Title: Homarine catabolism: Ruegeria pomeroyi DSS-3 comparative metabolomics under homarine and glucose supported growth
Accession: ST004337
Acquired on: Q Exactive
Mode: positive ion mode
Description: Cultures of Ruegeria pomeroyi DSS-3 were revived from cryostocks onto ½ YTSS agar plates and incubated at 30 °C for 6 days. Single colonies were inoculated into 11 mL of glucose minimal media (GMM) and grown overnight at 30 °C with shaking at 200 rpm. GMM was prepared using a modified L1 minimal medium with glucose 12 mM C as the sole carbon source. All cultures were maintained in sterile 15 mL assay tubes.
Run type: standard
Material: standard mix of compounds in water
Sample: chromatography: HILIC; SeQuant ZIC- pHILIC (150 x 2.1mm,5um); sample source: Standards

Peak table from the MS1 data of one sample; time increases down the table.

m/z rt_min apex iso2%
132.066 23.72 2.5e4 -
150.051 23.72 2.5e4 -
120.056 23.72 2.5e4 -
314.998 23.74 6.3e4 -
112.062 23.74 4.1e4 -
92.037 23.74 3.1e4 -
104.908 23.74 2.5e4 -
307.956 23.74 2.4e4 -
98.995 23.75 3.9e4 -
311.966 23.75 2.7e4 -
125.096 23.75 2.6e4 -
260.997 23.75 2.4e4 -
152.128 23.75 2.3e4 -
412.947 23.75 2.1e4 -
128.046 23.77 2.3e4 -
252.144 23.78 3.1e4 -
60.082 23.78 3.1e4 -
157.086 23.78 2.8e4 -
204.124 23.78 2.6e4 -
173.081 23.78 2.1e4 -
184.057 23.80 1.6e5 -
119.040 23.80 9.2e4 -
113.964 23.80 3.9e4 -
135.102 23.80 2.9e4 -
101.028 23.81 3.0e4 -
195.065 23.81 2.5e4 -
162.929 23.83 3.0e4 -
84.081 23.83 2.2e4 -
390.940 23.83 2.2e4 -
181.048 23.84 7.7e4 -
153.033 23.84 7.5e4 -
186.054 23.84 3.4e4 -
140.004 23.86 5.2e4 -
221.017 23.86 3.0e4 -
99.075 23.86 2.4e4 -
105.074 23.86 2.2e4 -
146.081 23.86 2.1e4 -
83.015 23.88 7.8e4 -
94.546 23.88 7.6e4 -
501.914 23.88 2.6e4 -
